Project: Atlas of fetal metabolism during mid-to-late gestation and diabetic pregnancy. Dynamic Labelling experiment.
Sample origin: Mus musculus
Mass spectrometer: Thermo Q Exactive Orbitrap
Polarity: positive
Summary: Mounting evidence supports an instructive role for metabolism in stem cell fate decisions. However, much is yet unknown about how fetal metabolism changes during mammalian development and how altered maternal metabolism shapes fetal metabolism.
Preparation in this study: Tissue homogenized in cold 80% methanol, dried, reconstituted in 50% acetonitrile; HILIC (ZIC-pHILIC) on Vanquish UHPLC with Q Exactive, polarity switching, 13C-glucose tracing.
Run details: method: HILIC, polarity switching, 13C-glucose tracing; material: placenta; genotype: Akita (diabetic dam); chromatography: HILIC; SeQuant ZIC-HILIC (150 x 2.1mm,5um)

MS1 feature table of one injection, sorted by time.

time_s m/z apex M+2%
1385 135.0801 2.5e4 -
1385 107.0856 2.5e4 -
1385 198.1846 2.3e4 -
1385 142.1223 2.3e4 -
1385 137.0956 2.3e4 -
1385 186.1847 2.1e4 -
1385 156.1379 2.0e4 -
1385 197.1530 1.9e4 -
1385 226.1793 1.9e4 -
1385 121.9660 1.7e4 -
1385 168.1378 1.6e4 -
1385 154.1221 1.6e4 -
1385 197.1279 1.5e4 -
1385 209.1531 1.4e4 -
1385 133.1007 1.2e4 -
1385 103.9557 1.1e4 -
1385 272.9140 1.1e4 -
1385 186.1484 9.6e3 -
1385 178.1221 9.5e3 -
1385 105.0336 9.3e3 -
1385 284.9193 9.0e3 -
1385 105.0699 8.6e3 -
1385 171.1012 8.2e3 -
1385 123.9642 8.0e3 -
1385 402.0143 7.4e3 -
1389 95.0606 6.7e4 -
1389 282.2779 6.2e4 -
1389 310.3090 5.9e4 -
1389 228.2314 4.0e4 -
1389 200.2003 3.7e4 -
1389 210.1846 3.5e4 -
1389 247.1795 3.0e4 -
1389 172.1690 2.4e4 -
1389 144.1379 1.8e4 -
1389 169.1330 1.5e4 -
1389 166.1223 1.2e4 -
1389 151.0862 1.1e4 -
1389 136.1118 8.9e3 -
1389 227.2110 8.5e3 -
1389 191.1789 7.3e3 -
1392 95.0857 6.2e4 -
1392 122.0963 4.7e4 -
1392 295.0693 4.3e4 -
1392 112.1080 2.2e4 -
1392 113.1090 1.3e4 -
1392 180.1014 9.2e3 -
1392 122.0599 8.6e3 -
1395 158.0959 1.6e4 -
1395 418.8701 4.7e3 -
1395 212.9352 3.4e3 -
1399 274.2730 6.4e4 -
1399 680.4778 6.0e4 14
1399 685.4330 2.8e4 -
1399 313.3199 1.7e4 -
1399 341.3512 1.7e4 -
1399 369.3824 1.4e4 -
1399 583.8084 8.1e3 -
1399 561.8265 6.6e3 -
1399 487.8398 5.4e3 -
1399 234.9075 5.3e3 -
1399 519.8356 5.0e3 -
1399 716.8261 4.3e3 -
1399 129.0519 4.0e3 -
1399 438.8314 3.9e3 -
1399 382.8768 3.8e3 -
1399 484.8416 3.4e3 -
1399 448.8488 3.4e3 -
1402 246.2419 7.4e4 -
1402 168.0684 4.5e4 -
1402 218.2108 2.3e4 -
1402 144.0805 9.9e3 -
1402 285.2888 7.9e3 -
1402 130.0648 6.4e3 -
1402 184.0634 5.3e3 -
1402 96.0446 3.8e3 -
1402 548.8625 3.2e3 -
1405 145.0756 1.4e4 -
1405 283.1018 3.7e3 -
1405 138.0547 3.6e3 -
1409 647.4562 1.3e4 -
1409 512.5020 7.2e3 -
1409 625.7999 5.1e3 -
1409 504.8027 4.3e3 -
1409 206.0243 4.2e3 -
1409 128.9406 3.8e3 -
1413 130.1224 1.4e4 -
1413 573.9493 2.6e3 -
1413 88.0774 2.5e3 -
1416 232.0398 5.6e3 -
1416 132.1015 3.4e3 -
1416 253.1788 2.8e3 -
1416 645.8092 2.6e3 -
1419 648.4590 6.1e3 -
1419 242.1573 3.3e3 -
1419 121.0646 2.5e3 -
1423 540.5331 6.4e3 -
1423 100.0395 3.7e3 -
1423 751.7716 3.6e3 -
1423 634.8178 3.1e3 -
1423 223.1685 2.9e3 -
